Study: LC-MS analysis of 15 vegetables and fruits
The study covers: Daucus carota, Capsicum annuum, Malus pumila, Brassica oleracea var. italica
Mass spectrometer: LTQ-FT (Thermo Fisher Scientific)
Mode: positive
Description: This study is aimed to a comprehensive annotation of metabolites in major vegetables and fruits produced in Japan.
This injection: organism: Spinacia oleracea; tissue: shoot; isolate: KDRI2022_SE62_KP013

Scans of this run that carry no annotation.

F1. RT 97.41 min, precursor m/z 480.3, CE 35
#Mass,intensity
184.0,3
202.1,100
220.1,7
462.4,14

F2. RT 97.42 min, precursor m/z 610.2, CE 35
#Mass,intensity
221.1,4
251.0,2
266.9,19
281.0,10
355.0,100
371.0,4
489.2,2
549.3,27
550.3,20
577.2,11
578.3,4
579.3,6
580.3,5
581.4,6
591.3,11
592.4,9

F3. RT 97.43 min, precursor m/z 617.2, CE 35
#Mass,intensity
309.3,2
329.4,2
335.4,4
391.1,6
443.2,2
525.3,2
581.4,4
599.1,100

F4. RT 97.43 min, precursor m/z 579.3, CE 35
#Mass,intensity
243.2,2
261.1,6
262.1,6
263.4,2
335.3,3
336.2,2
353.3,21
354.3,19
526.0,3
544.3,5
561.3,58
562.2,100

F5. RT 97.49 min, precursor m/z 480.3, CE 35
#Mass,intensity
183.9,5
202.0,100
220.1,7
462.3,12

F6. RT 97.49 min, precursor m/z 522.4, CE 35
#Mass,intensity
184.0,36
345.1,5
346.1,13
347.1,11
504.4,100

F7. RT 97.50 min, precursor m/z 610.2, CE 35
#Mass,intensity
221.0,6
222.0,2
265.1,2
266.9,21
268.0,19
281.1,9
282.1,10
285.0,2
355.1,77
356.1,100
370.9,3
371.9,5
416.1,2
522.3,3
549.2,6
550.3,51
551.3,15
577.3,3
578.1,14
579.3,6
580.3,8
581.4,4
582.4,10
583.3,6
592.3,26
593.4,11

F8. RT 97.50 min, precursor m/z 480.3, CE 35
#Mass,intensity
183.9,3
185.0,3
202.1,100
203.0,46
220.2,5
221.1,4
463.2,18

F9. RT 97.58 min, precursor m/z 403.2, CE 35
#Mass,intensity
212.8,3
216.9,3
268.9,4
272.9,13
328.9,100
361.0,10

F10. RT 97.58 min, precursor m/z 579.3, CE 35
#Mass,intensity
243.2,5
261.2,9
335.3,4
353.2,21
507.3,2
525.2,2
543.4,5
561.2,100

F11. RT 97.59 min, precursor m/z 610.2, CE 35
#Mass,intensity
221.1,5
222.1,4
266.9,22
268.0,21
281.0,10
282.1,8
355.0,80
356.0,100
371.9,6
416.0,4
489.4,2
490.2,4
522.4,4
532.5,2
549.4,14
550.3,87
551.4,19
560.4,3
561.4,3
577.4,5
578.2,25
579.2,11
580.3,11
581.3,6
582.4,22
583.5,5
592.3,42
593.3,15

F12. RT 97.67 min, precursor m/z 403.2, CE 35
#Mass,intensity
212.9,3
216.9,3
268.8,5
272.9,14
328.9,100
360.9,12

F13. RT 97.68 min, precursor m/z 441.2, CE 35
#Mass,intensity
138.9,6
159.1,9
205.4,7
227.1,8
233.0,28
243.4,6
261.2,8
300.8,10
312.9,8
315.2,30
325.2,21
330.4,9
348.3,8
367.9,57
371.1,8
376.4,8
380.2,7
381.2,39
385.6,14
395.1,14
397.7,8
403.7,14
409.5,19
422.2,13
423.2,100
424.2,9
425.9,8
441.2,9

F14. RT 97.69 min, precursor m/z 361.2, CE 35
#Mass,intensity
185.0,12
258.4,11
259.1,100
286.6,13
328.0,6
331.2,4
333.2,3
346.1,11
347.3,2

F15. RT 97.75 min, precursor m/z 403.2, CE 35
#Mass,intensity
212.8,3
217.0,2
268.9,5
272.9,15
328.8,100
361.1,11

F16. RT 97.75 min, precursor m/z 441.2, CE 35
#Mass,intensity
134.9,6
146.8,6
149.2,7
177.0,38
190.9,6
227.3,12
229.1,9
243.2,7
245.1,39
265.2,8
283.3,7
295.1,11
297.4,6
307.2,7
314.2,6
315.1,26
327.2,6
357.1,8
367.0,30
367.9,37
371.3,6
381.2,13
383.4,8
385.9,13
413.4,13
423.4,100
426.7,6
441.2,10

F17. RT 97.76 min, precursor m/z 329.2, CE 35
#Mass,intensity
128.9,3
156.3,3
156.9,12
185.1,5
212.8,37
214.1,3
217.0,30
249.2,2
250.2,3
259.1,6
268.8,35
272.8,100
292.3,2
310.2,43
311.2,17
314.0,2

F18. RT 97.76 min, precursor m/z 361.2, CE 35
#Mass,intensity
184.9,14
259.0,100
286.8,12
343.3,2
346.2,7

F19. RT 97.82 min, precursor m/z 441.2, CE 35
#Mass,intensity
147.0,15
148.9,20
172.9,17
177.1,93
193.2,14
231.3,32
259.6,35
261.3,22
285.0,13
291.0,15
301.2,15
309.1,27
315.1,37
329.7,14
339.4,15
341.4,15
367.1,14
367.9,79
381.2,61
382.2,23
385.8,18
399.6,13
404.6,14
412.7,13
422.4,30
423.3,100
426.3,43
441.2,15

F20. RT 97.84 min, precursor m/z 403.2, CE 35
#Mass,intensity
213.1,2
269.6,7
272.8,6
273.9,11
329.0,26
329.9,100
355.1,2
362.0,11
386.2,3

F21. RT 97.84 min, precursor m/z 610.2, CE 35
#Mass,intensity
221.0,5
267.0,17
281.1,9
284.9,2
355.0,100
370.9,5
415.1,3
549.3,35
550.3,18
577.2,10
578.3,5
579.3,4
580.4,2
581.3,6
582.4,3
591.3,17
592.3,10

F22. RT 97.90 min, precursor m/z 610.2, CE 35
#Mass,intensity
221.1,5
267.1,21
281.0,12
355.0,100
371.0,6
415.0,2
489.1,2
549.3,27
550.3,15
577.1,8
578.2,3
579.3,5
580.4,3
581.3,4
591.3,9
592.5,6

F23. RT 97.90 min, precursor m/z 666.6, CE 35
#Mass,intensity
272.3,17
303.3,14
305.4,11
306.9,12
311.5,35
322.8,17
329.9,14
353.0,13
358.3,13
368.8,14
387.3,28
501.5,13
552.9,24
555.2,15
563.6,14
568.3,11
581.2,37
586.3,32
592.2,18
599.6,37
603.6,17
609.3,17
617.7,16
625.6,22
630.5,15
634.9,15
648.4,100
649.4,48

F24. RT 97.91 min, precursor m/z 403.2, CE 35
#Mass,intensity
213.0,3
214.1,3
217.0,3
268.5,2
270.0,4
272.8,8
273.9,10
328.9,31
329.9,100
337.1,2
355.1,2
360.9,2
362.0,12
386.2,4

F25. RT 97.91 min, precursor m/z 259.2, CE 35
#Mass,intensity
185.0,100
241.2,4

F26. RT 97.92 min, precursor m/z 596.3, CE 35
#Mass,intensity
243.0,4
261.2,10
335.3,5
353.1,18
536.5,3
547.2,2
561.3,100
577.2,4
578.6,21
579.3,41

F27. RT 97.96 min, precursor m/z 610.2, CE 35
#Mass,intensity
221.1,6
267.0,20
281.1,11
284.8,2
355.0,100
370.9,5
415.0,3
489.0,2
549.3,17
550.3,6
577.0,3
579.3,4
580.4,2
581.3,2
591.3,5
592.4,4

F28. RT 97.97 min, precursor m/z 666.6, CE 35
#Mass,intensity
233.3,14
275.2,27
313.3,15
329.3,21
333.5,16
351.3,13
356.2,13
357.2,26
369.3,18
427.1,13
461.4,26
474.6,14
477.2,12
501.3,20
548.1,20
563.6,21
571.0,16
577.6,16
581.6,17
599.3,46
604.5,13
608.4,27
609.2,15
617.3,65
620.7,18
630.8,27
648.5,100
649.6,41

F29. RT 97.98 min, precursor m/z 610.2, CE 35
#Mass,intensity
221.0,6
222.1,5
252.0,2
266.3,2
267.1,18
268.0,14
281.0,8
282.0,7
284.9,3
355.1,64
356.0,100
370.8,3
372.0,4
416.0,2
489.9,2
550.2,16
551.3,5
577.8,6
580.4,3
592.4,4
593.3,5

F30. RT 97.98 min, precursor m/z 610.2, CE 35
#Mass,intensity
221.1,7
223.1,3
250.9,3
252.9,2
267.0,21
268.0,6
269.0,14
281.0,9
282.0,4
283.0,9
355.1,64
355.9,42
357.0,100
370.8,4
371.9,2
372.9,5
416.6,3
551.2,5
578.9,6
580.2,3
593.3,4
594.4,5
